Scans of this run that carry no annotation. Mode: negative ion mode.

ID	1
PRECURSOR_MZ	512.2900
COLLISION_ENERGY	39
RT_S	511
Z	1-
Ion m/z  RelativeIntensity %
168.037  11
224.065  18
227.198  84
228.198  7
241.210  100
264.986  6
290.981  9
340.970  7
406.968  6
414.971  8

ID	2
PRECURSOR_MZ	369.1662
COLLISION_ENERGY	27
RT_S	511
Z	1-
Ion m/z  RelativeIntensity %
115.016  6
145.099  5
165.083  5
248.982  5
253.055  5
266.983  9
302.980  7
328.971  7
352.976  7
369.166  100

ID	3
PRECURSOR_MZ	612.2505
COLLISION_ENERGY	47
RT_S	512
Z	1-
Ion m/z  RelativeIntensity %
140.009  42
152.992  50
196.032  44
224.063  100
255.228  96
350.978  62
364.978  40
370.989  52
388.975  53
430.963  41

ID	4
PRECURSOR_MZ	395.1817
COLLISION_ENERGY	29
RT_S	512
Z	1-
Ion m/z  RelativeIntensity %
112.976  16
123.071  16
182.026  20
260.988  18
290.980  22
325.208  44
326.218  20
328.966  31
367.259  22
395.182  100

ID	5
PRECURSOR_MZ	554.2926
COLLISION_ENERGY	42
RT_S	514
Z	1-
Ion m/z  RelativeIntensity %
168.039  3
224.064  12
279.228  100
280.230  16

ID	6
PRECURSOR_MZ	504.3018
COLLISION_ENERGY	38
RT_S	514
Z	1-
Ion m/z  RelativeIntensity %
152.991  4
168.040  7
224.065  7
279.227  100
280.229  17

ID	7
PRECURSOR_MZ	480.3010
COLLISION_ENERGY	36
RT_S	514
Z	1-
Ion m/z  RelativeIntensity %
168.040  4
224.064  6
255.227  100
256.230  21

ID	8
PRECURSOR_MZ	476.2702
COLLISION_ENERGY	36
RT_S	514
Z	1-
Ion m/z  RelativeIntensity %
140.008  10
152.992  6
196.031  11
253.209  10
255.226  57
279.227  100
280.199  5
280.230  20
281.244  6
397.267  4

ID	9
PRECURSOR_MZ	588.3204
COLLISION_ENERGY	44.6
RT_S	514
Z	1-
Ion m/z  RelativeIntensity %
112.975  7
152.988  8
168.035  25
224.063  46
242.077  6
259.238  18
303.226  100
304.229  20
439.033  7
451.006  7

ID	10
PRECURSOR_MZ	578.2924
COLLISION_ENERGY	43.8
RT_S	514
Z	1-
Ion m/z  RelativeIntensity %
152.988  9
168.038  24
177.090  7
224.063  54
242.072  11
259.235  12
303.227  100
304.231  37
305.207  7
305.234  7

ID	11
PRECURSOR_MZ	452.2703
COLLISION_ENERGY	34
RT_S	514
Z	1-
Ion m/z  RelativeIntensity %
140.007  7
143.067  3
196.033  7
227.195  9
255.227  100
256.196  3
256.230  22

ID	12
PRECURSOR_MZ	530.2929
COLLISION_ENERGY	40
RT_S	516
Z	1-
Ion m/z  RelativeIntensity %
168.040  4
224.064  6
255.228  100
256.231  21

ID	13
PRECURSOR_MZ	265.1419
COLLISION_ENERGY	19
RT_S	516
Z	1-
Ion m/z  RelativeIntensity %
164.988  3
178.957  5
178.985  4
196.998  4
198.010  4
223.019  3
223.123  3
228.985  3
246.953  4
265.139  100

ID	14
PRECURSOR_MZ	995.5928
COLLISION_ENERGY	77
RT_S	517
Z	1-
Ion m/z  RelativeIntensity %
140.007  10
196.034  24
227.197  4
255.226  19
259.237  4
279.226  100
280.201  4
280.230  28
281.239  12
303.221  8

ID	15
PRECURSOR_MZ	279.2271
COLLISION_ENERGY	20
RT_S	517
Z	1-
Ion m/z  RelativeIntensity %
127.941  7
130.987  11
183.127  10
194.980  14
232.982  11
234.151  7
240.989  11
254.975  19
260.994  9
279.225  100

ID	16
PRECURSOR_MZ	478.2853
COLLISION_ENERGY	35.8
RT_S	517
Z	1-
Ion m/z  RelativeIntensity %
168.038  4
224.063  5
253.211  5
255.228  100
256.231  17
281.243  4

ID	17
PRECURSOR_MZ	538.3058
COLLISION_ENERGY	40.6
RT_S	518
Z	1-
Ion m/z  RelativeIntensity %
224.064  7
255.228  100
256.230  18

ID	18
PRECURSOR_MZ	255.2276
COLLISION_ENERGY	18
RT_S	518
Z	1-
Ion m/z  RelativeIntensity %
151.959  4
178.986  4
201.824  4
203.824  6
214.985  5
219.820  6
221.813  6
228.985  6
239.154  4
255.226  100

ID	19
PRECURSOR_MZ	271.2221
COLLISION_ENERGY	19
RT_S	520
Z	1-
Ion m/z  RelativeIntensity %
158.084  4
182.972  5
204.975  5
223.198  7
225.217  100
226.188  4
226.222  29
253.210  9
269.207  3
271.222  51

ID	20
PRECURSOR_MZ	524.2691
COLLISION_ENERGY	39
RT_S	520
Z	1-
Ion m/z  RelativeIntensity %
135.109  12
140.008  23
196.030  18
214.041  10
224.062  16
241.211  100
242.069  10
253.192  10
253.212  20
303.227  43

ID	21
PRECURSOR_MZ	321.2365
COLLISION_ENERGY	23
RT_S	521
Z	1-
Ion m/z  RelativeIntensity %
139.110  61
149.094  91
153.120  71
183.005  68
216.983  66
226.977  71
264.985  51
301.959  51
302.977  79
321.238  100

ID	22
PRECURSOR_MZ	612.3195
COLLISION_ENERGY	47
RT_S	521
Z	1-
Ion m/z  RelativeIntensity %
106.994  27
112.982  33
152.991  47
175.146  32
224.063  100
255.225  61
283.242  25
329.232  19
370.988  20
390.978  19

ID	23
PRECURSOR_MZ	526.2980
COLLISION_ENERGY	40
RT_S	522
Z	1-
Ion m/z  RelativeIntensity %
168.038  4
224.064  9
241.211  4
253.211  4
255.227  100
303.226  3

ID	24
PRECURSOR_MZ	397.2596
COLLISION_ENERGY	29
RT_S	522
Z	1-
Ion m/z  RelativeIntensity %
114.017  32
130.078  53
143.113  33
182.022  33
325.208  100
338.983  57
343.219  40
376.978  29
377.950  30
378.939  40

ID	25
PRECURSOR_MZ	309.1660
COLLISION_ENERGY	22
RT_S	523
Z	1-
Ion m/z  RelativeIntensity %
149.092  13
170.000  3
183.007  100
183.987  4
184.012  11
197.023  7
198.031  6
204.984  4
290.980  5
309.166  38

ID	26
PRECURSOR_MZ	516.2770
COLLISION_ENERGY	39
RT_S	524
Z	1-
Ion m/z  RelativeIntensity %
168.040  7
204.985  4
224.046  5
224.064  8
241.211  100
242.215  21
328.973  6
416.974  5
436.967  4
466.319  4

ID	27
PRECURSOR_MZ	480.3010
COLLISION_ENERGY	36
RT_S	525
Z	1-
Ion m/z  RelativeIntensity %
224.064  9
255.228  100
256.231  19

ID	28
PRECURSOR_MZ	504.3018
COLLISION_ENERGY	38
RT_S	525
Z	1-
Ion m/z  RelativeIntensity %
152.990  3
168.036  5
224.064  7
279.227  100
280.230  21
281.238  7

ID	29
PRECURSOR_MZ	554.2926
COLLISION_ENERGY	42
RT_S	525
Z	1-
Ion m/z  RelativeIntensity %
168.040  5
224.064  9
242.076  4
279.227  100
280.230  20
281.242  9

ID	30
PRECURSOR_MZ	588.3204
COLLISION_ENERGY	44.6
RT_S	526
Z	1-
Ion m/z  RelativeIntensity %
152.993  25
168.036  25
224.062  38
242.072  23
303.164  14
303.225  100
304.232  27
305.185  11
305.242  51
306.244  11

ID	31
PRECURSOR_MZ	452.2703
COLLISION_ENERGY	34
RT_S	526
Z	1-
Ion m/z  RelativeIntensity %
140.008  8
196.034  7
255.227  100
256.231  21

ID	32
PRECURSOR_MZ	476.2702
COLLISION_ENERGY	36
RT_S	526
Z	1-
Ion m/z  RelativeIntensity %
140.008  4
152.992  5
168.038  4
196.032  4
224.064  7
255.227  100
279.227  23
280.230  6
281.241  18
282.244  5

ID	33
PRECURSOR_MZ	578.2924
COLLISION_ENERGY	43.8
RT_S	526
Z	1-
Ion m/z  RelativeIntensity %
152.992  17
168.039  33
224.061  44
242.073  15
259.234  16
260.217  7
303.183  17
303.227  100
304.230  21
305.243  39

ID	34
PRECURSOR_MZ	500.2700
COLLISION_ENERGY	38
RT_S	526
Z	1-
Ion m/z  RelativeIntensity %
140.008  5
152.990  6
168.038  6
196.032  5
224.065  13
279.227  100
303.226  12
304.233  4
305.241  6

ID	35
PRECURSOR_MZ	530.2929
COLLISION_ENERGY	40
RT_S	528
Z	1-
Ion m/z  RelativeIntensity %
224.065  9
255.228  100
256.231  20

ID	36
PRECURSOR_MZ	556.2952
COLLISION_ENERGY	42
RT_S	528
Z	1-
Ion m/z  RelativeIntensity %
152.991  6
168.037  11
224.065  26
225.066  3
279.226  100
280.230  38
281.242  70
282.246  23

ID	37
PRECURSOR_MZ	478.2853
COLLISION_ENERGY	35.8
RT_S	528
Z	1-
Ion m/z  RelativeIntensity %
168.039  3
224.065  8
255.228  100
256.231  18
281.243  7

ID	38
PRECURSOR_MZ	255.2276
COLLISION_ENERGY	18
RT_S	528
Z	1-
Ion m/z  RelativeIntensity %
128.995  2
154.987  2
192.978  5
201.831  4
203.820  4
214.999  1
216.970  3
228.980  1
238.992  3
255.227  100

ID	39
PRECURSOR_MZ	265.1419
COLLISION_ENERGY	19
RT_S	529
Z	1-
Ion m/z  RelativeIntensity %
116.992  6
143.067  6
157.123  4
179.124  8
206.981  7
216.986  6
218.985  7
235.106  5
244.977  6
265.141  100

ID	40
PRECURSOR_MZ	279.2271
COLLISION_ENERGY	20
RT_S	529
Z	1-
Ion m/z  RelativeIntensity %
190.985  5
210.006  7
216.955  5
216.980  4
231.002  6
238.965  5
258.988  10
261.218  13
262.988  9
279.228  100

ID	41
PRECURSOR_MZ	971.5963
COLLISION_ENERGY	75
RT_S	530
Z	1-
Ion m/z  RelativeIntensity %
140.004  4
152.991  3
196.032  19
214.044  4
255.226  41
256.231  5
279.227  51
280.230  12
281.242  100
282.246  14

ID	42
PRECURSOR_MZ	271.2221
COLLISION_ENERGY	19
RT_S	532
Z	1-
Ion m/z  RelativeIntensity %
140.995  4
180.988  6
201.827  6
223.205  11
224.179  5
225.216  100
226.220  23
227.208  6
271.222  77

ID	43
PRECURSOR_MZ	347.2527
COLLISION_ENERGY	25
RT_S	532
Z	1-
Ion m/z  RelativeIntensity %
102.010  98
171.130  56
175.066  40
238.998  48
286.979  47
301.970  67
304.997  100
310.944  51
328.941  63
328.978  52

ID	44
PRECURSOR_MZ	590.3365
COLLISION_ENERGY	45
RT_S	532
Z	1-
Ion m/z  RelativeIntensity %
152.986  13
168.037  8
224.061  19
242.075  10
290.981  7
304.231  8
305.242  100
306.246  21
307.246  10
362.978  7

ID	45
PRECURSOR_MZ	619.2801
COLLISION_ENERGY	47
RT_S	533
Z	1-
Ion m/z  RelativeIntensity %
102.953  7
152.992  100
241.006  54
259.018  10
303.226  34
304.227  13
311.004  6
315.044  19
334.056  6
411.025  6

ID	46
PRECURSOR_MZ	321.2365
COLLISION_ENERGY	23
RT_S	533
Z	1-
Ion m/z  RelativeIntensity %
115.033  34
164.993  38
209.088  58
216.985  65
218.992  47
252.983  26
282.973  34
284.989  25
302.982  100
306.086  30

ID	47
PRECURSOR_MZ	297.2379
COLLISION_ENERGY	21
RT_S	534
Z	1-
Ion m/z  RelativeIntensity %
113.031  6
119.047  11
183.008  100
184.011  28
185.005  5
197.022  8
240.072  5
248.952  5
251.229  16
297.237  13

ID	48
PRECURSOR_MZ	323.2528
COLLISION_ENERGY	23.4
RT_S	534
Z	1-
Ion m/z  RelativeIntensity %
149.083  25
183.007  100
197.022  32
211.039  24
216.980  21
264.985  29
266.996  23
284.972  41
284.991  42
306.977  28

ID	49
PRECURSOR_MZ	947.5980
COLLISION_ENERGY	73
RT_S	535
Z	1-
Ion m/z  RelativeIntensity %
140.008  8
196.034  12
214.044  3
255.227  100
256.229  21

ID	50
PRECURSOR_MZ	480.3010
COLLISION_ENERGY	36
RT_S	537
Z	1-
Ion m/z  RelativeIntensity %
152.993  4
168.038  4
224.065  6
255.228  100
255.295  3
256.231  14

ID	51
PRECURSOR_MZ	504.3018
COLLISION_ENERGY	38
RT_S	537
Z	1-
Ion m/z  RelativeIntensity %
152.991  4
168.037  15
224.064  16
242.070  4
279.227  100
280.230  22
281.242  64
282.246  23
461.355  3

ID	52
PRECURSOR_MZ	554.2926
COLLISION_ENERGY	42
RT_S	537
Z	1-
Ion m/z  RelativeIntensity %
152.993  5
168.039  11
224.065  16
242.074  4
269.243  4
279.228  100
280.230  21
281.243  54
282.247  8

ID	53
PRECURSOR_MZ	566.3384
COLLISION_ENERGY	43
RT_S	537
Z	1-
Ion m/z  RelativeIntensity %
224.063  7
281.243  100
282.245  19
283.251  4

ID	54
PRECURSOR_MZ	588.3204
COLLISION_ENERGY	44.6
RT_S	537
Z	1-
Ion m/z  RelativeIntensity %
152.991  21
168.039  17
194.053  7
224.063  29
242.076  9
259.236  11
303.228  53
304.230  28
305.241  100
306.244  27

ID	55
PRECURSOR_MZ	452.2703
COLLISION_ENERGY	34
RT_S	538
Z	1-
Ion m/z  RelativeIntensity %
140.008  3
196.032  12
255.227  100
256.230  24
290.981  3

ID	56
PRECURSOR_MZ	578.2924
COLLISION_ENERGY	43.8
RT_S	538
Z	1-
Ion m/z  RelativeIntensity %
152.991  15
168.038  17
224.063  33
242.075  8
259.234  7
303.227  75
304.231  21
305.241  100
306.244  21
396.987  7

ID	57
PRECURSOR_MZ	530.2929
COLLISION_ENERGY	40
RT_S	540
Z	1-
Ion m/z  RelativeIntensity %
224.064  6
255.228  100
256.232  20

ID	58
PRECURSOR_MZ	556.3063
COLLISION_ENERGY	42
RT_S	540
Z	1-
Ion m/z  RelativeIntensity %
168.037  3
224.063  9
279.227  26
280.233  5
281.243  100
282.246  19

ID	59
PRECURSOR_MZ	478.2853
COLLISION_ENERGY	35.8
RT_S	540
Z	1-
Ion m/z  RelativeIntensity %
152.991  3
168.038  4
224.064  8
255.228  100
256.231  21
281.243  8

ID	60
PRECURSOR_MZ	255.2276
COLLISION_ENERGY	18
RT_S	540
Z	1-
Ion m/z  RelativeIntensity %
107.002  3
140.991  2
171.022  5
212.206  2
215.995  3
216.980  2
228.037  4
237.214  2
238.971  6
255.229  100

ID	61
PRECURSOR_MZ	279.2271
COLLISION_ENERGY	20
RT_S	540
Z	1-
Ion m/z  RelativeIntensity %
116.989  3
196.090  2
216.985  5
218.980  4
232.974  3
235.159  4
241.049  2
241.979  3
261.213  4
279.225  100

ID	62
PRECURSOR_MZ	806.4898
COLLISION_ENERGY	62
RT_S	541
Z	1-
Ion m/z  RelativeIntensity %
183.006  10
311.161  100
312.166  23
313.159  7

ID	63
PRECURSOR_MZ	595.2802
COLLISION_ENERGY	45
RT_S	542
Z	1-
Ion m/z  RelativeIntensity %
102.934  6
102.954  19
152.992  73
171.004  5
241.007  42
242.014  5
279.227  100
280.231  18
281.241  5
315.040  13

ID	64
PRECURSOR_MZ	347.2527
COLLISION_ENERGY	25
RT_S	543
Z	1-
Ion m/z  RelativeIntensity %
219.002  68
222.988  100
224.994  80
227.030  74
269.139  58
271.014  61
282.976  62
300.006  46
326.999  51
330.975  83

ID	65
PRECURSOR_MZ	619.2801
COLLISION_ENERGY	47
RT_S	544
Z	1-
Ion m/z  RelativeIntensity %
130.988  9
152.991  100
153.995  7
217.192  6
222.996  10
241.007  92
303.226  52
304.229  12
315.043  16
440.967  7

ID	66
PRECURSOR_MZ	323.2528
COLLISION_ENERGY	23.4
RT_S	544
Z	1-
Ion m/z  RelativeIntensity %
149.093  13
170.000  9
183.007  100
184.016  11
197.023  19
201.004  10
217.989  8
228.980  10
284.995  11
302.982  8

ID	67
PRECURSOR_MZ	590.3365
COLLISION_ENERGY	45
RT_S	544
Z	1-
Ion m/z  RelativeIntensity %
152.992  7
168.037  10
224.064  16
225.069  3
261.255  4
305.242  100
306.246  25
307.255  3
310.095  3
310.986  3

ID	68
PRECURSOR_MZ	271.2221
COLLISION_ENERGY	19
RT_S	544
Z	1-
Ion m/z  RelativeIntensity %
119.009  10
170.983  6
205.988  9
212.994  7
223.003  5
223.202  14
225.217  100
226.218  27
254.969  11
271.222  60

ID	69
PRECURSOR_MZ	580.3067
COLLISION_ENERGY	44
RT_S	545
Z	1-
Ion m/z  RelativeIntensity %
152.991  9
156.833  3
168.038  11
224.063  14
233.220  4
303.227  9
305.186  5
305.243  100
306.245  19
307.251  5

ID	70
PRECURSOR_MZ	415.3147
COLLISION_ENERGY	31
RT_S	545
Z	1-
Ion m/z  RelativeIntensity %
116.992  5
166.057  10
182.835  5
272.988  6
312.989  5
318.963  6
326.980  6
358.989  8
376.979  6
415.314  100

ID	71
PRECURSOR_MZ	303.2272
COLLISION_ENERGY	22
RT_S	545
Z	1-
Ion m/z  RelativeIntensity %
139.034  58
154.986  63
214.985  52
216.986  79
244.967  100
244.994  49
263.975  50
264.988  81
266.978  59
303.224  81

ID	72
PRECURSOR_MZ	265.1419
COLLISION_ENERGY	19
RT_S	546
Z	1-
Ion m/z  RelativeIntensity %
136.980  12
158.980  11
163.017  8
184.980  9
216.978  12
217.001  9
228.980  11
244.979  32
247.002  9
265.142  100

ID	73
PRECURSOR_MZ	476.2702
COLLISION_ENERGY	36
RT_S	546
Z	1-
Ion m/z  RelativeIntensity %
152.991  3
168.038  3
224.064  7
255.227  100
281.243  17
282.246  4

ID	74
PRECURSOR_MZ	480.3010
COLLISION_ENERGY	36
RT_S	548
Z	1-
Ion m/z  RelativeIntensity %
152.991  5
168.040  6
224.063  6
255.228  100
256.231  18

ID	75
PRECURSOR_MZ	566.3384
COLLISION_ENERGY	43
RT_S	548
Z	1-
Ion m/z  RelativeIntensity %
168.039  5
224.064  6
281.244  100
282.245  16
283.258  3

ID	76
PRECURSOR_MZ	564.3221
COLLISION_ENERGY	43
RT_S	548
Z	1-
Ion m/z  RelativeIntensity %
152.990  4
168.039  5
224.065  13
279.228  33
280.229  6
281.243  100
282.246  16

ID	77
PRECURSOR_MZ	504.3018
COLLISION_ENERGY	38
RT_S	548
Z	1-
Ion m/z  RelativeIntensity %
152.993  7
168.037  5
224.065  10
279.227  30
280.228  6
281.242  100
282.246  19

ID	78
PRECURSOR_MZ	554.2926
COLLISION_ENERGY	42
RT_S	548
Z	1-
Ion m/z  RelativeIntensity %
152.991  5
168.038  4
224.065  13
269.240  5
279.227  36
280.230  9
281.243  100
282.246  17

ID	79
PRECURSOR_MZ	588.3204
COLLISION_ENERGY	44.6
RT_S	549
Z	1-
Ion m/z  RelativeIntensity %
152.993  9
168.039  14
224.063  27
260.240  5
303.228  23
304.231  8
305.192  4
305.243  100
306.246  32
307.247  4

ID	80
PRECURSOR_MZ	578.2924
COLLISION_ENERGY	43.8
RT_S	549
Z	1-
Ion m/z  RelativeIntensity %
152.992  12
168.038  15
224.064  19
225.066  3
242.073  4
303.225  21
304.231  9
305.242  100
306.245  29
307.252  4

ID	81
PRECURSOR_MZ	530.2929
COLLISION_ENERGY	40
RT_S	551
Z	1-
Ion m/z  RelativeIntensity %
168.040  5
224.065  10
255.229  100
256.232  17

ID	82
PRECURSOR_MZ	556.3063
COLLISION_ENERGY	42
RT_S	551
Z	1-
Ion m/z  RelativeIntensity %
224.065  10
279.225  6
281.244  100
282.246  17

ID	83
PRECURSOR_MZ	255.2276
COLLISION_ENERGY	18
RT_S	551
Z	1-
Ion m/z  RelativeIntensity %
111.979  1
112.909  2
124.996  4
151.012  4
179.009  1
211.082  1
218.985  4
228.985  4
236.986  6
255.227  100

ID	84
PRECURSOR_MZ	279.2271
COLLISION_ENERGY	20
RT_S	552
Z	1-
Ion m/z  RelativeIntensity %
109.988  8
140.987  7
168.975  6
220.994  8
222.959  9
231.998  10
236.025  6
239.009  6
260.987  11
279.229  100

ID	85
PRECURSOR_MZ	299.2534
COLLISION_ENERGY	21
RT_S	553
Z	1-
Ion m/z  RelativeIntensity %
135.000  55
164.992  33
185.006  74
238.988  65
253.249  100
254.980  31
256.086  37
278.989  37
279.015  44
280.994  33

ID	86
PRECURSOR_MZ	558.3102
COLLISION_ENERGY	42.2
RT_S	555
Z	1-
Ion m/z  RelativeIntensity %
152.988  3
168.038  3
224.065  10
225.068  5
281.243  100
282.246  23
283.257  49
284.263  6

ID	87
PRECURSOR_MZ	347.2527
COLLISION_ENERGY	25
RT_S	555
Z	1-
Ion m/z  RelativeIntensity %
156.983  37
158.952  37
161.036  100
181.003  64
226.987  39
234.226  58
246.945  53
279.228  50
328.969  48
329.003  49

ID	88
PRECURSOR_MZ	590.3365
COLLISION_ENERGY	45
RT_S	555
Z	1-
Ion m/z  RelativeIntensity %
114.025  6
152.990  12
168.038  7
224.065  32
242.072  7
305.243  100
306.215  5
306.246  24
307.255  39
308.262  9

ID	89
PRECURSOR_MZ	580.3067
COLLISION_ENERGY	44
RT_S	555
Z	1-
Ion m/z  RelativeIntensity %
152.993  8
168.038  11
224.064  34
296.262  5
303.225  4
305.243  100
306.248  20
307.257  19
308.260  5
462.966  5

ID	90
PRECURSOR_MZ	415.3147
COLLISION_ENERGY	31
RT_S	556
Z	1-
Ion m/z  RelativeIntensity %
116.069  10
118.898  8
128.991  6
160.837  32
162.835  13
209.038  6
228.981  7
334.983  7
378.966  7
415.315  100

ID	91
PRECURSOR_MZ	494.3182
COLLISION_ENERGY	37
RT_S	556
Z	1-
Ion m/z  RelativeIntensity %
152.992  6
168.038  8
224.064  9
267.002  3
269.243  100
270.245  25
283.259  4

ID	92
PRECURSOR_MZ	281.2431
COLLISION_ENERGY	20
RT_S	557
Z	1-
Ion m/z  RelativeIntensity %
185.015  5
194.970  8
195.000  7
212.968  5
216.984  7
240.967  7
240.987  7
242.993  5
264.986  14
281.242  100

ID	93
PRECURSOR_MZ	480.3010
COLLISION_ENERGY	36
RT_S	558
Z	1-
Ion m/z  RelativeIntensity %
152.991  6
168.040  5
255.228  100
256.232  19
283.258  10
284.263  3

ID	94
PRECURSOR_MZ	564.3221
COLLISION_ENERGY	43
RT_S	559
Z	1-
Ion m/z  RelativeIntensity %
152.992  6
168.038  4
224.065  11
279.228  18
280.232  4
281.244  100
282.245  17
283.258  8

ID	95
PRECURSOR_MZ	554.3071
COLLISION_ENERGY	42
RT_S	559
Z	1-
Ion m/z  RelativeIntensity %
152.992  5
168.039  9
224.065  16
242.075  3
269.243  12
279.228  23
280.232  5
281.244  100
282.247  20
283.257  8

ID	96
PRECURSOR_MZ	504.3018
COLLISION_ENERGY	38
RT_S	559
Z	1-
Ion m/z  RelativeIntensity %
152.993  3
168.039  5
224.064  11
279.227  20
280.231  4
281.243  100
282.247  16
283.259  8

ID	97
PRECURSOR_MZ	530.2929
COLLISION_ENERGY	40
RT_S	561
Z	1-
Ion m/z  RelativeIntensity %
152.992  4
224.065  13
255.229  100
256.232  18

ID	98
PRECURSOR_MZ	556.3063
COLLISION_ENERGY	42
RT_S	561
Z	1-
Ion m/z  RelativeIntensity %
152.991  5
168.039  4
224.064  12
279.229  5
281.244  100
282.247  24
283.258  48
284.260  10

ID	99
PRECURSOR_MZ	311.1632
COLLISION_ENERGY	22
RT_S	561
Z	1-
Ion m/z  RelativeIntensity %
119.048  4
155.982  2
170.000  2
171.132  2
183.008  46
184.015  9
197.021  2
311.163  100

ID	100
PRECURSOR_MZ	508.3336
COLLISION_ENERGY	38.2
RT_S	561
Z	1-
Ion m/z  RelativeIntensity %
168.035  5
224.064  8
281.240  3
283.258  100
284.261  13

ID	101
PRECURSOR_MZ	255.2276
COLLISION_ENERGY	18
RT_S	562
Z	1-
Ion m/z  RelativeIntensity %
112.997  3
123.019  9
140.992  9
162.978  4
162.994  3
170.983  4
192.988  5
201.832  5
208.993  7
255.227  100

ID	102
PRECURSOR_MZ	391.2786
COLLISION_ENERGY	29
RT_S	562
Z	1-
Ion m/z  RelativeIntensity %
130.082  85
223.164  44
329.283  28
345.273  20
347.285  100
348.289  44
349.302  37
350.303  31
373.271  22
375.277  20

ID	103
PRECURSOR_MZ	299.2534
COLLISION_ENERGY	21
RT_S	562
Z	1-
Ion m/z  RelativeIntensity %
166.980  14
174.991  13
222.997  12
230.982  13
241.990  29
253.249  100
254.252  44
259.008  13
278.977  21
299.253  88

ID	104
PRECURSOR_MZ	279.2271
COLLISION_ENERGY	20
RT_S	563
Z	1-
Ion m/z  RelativeIntensity %
116.989  13
157.095  20
178.967  15
179.009  13
188.993  17
216.986  14
239.160  13
240.989  23
260.976  16
279.227  100

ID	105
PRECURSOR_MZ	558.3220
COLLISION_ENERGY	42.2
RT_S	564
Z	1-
Ion m/z  RelativeIntensity %
168.039  3
224.064  7
281.243  16
282.247  6
283.259  100
284.262  16

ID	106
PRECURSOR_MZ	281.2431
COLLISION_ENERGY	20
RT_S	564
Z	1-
Ion m/z  RelativeIntensity %
154.909  3
166.988  4
178.984  4
194.980  6
198.987  3
216.981  3
224.982  3
238.100  5
255.988  4
281.244  100

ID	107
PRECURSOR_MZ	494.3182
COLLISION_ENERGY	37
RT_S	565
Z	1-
Ion m/z  RelativeIntensity %
152.992  7
168.039  7
187.128  3
224.063  7
246.994  4
269.243  100
270.247  28
312.973  3

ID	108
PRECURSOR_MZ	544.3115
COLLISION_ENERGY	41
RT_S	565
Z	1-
Ion m/z  RelativeIntensity %
168.039  7
224.065  11
269.243  100
270.246  18
492.341  4

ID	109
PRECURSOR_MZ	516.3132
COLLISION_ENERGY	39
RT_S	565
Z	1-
Ion m/z  RelativeIntensity %
168.039  100
224.064  17
239.232  7
241.212  11
279.226  7
328.974  6
377.238  41
378.242  8
466.322  75
467.326  32

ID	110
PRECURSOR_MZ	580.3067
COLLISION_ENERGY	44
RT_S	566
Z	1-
Ion m/z  RelativeIntensity %
108.987  7
152.991  6
168.039  11
224.065  45
296.264  7
303.226  7
305.243  100
306.245  29
307.258  98
308.262  19

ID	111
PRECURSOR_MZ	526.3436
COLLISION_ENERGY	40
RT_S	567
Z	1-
Ion m/z  RelativeIntensity %
168.039  7
224.064  11
255.228  100

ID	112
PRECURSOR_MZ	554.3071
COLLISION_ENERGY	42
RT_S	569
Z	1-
Ion m/z  RelativeIntensity %
152.992  6
168.039  11
224.064  26
242.074  3
269.243  15
279.227  38
280.231  7
281.243  100
282.246  16
283.259  95

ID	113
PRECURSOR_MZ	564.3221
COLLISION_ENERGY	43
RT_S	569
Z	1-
Ion m/z  RelativeIntensity %
152.992  7
168.039  7
224.064  16
242.075  7
279.228  22
280.230  8
281.244  93
282.246  20
283.259  100

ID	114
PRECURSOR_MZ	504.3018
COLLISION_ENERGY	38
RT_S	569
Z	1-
Ion m/z  RelativeIntensity %
152.991  8
168.039  12
224.065  18
242.073  5
279.227  20
280.233  6
281.204  4
281.243  79
282.246  17
283.259  100

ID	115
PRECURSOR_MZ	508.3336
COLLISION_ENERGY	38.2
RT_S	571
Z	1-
Ion m/z  RelativeIntensity %
152.991  5
168.039  6
224.065  6
283.260  100
284.263  14

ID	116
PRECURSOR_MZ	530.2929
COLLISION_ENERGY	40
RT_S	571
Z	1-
Ion m/z  RelativeIntensity %
168.039  3
224.064  10
255.228  100
256.232  23

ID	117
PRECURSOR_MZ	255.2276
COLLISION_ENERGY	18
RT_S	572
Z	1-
Ion m/z  RelativeIntensity %
108.985  12
154.978  11
192.985  7
211.165  9
216.960  7
216.980  11
219.836  15
234.956  7
238.956  8
255.227  100

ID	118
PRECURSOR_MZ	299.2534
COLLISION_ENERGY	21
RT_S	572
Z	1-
Ion m/z  RelativeIntensity %
110.995  10
166.980  11
192.984  9
202.827  9
222.992  11
251.234  12
253.249  100
254.252  17
258.990  9
299.250  31

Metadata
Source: Homo sapiens
Instrument: Agilent 6550 QTOF
Preparation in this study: Chloroform-methanol (2:1) extraction split into aqueous and organic fractions, reconstituted in methanol-water with reserpine internal standard; HILIC and RPLC on Agilent 6550 Q-TOF, positive and negative ionization.
Material: follicular fluid
Method: RPLC negative mode
Sample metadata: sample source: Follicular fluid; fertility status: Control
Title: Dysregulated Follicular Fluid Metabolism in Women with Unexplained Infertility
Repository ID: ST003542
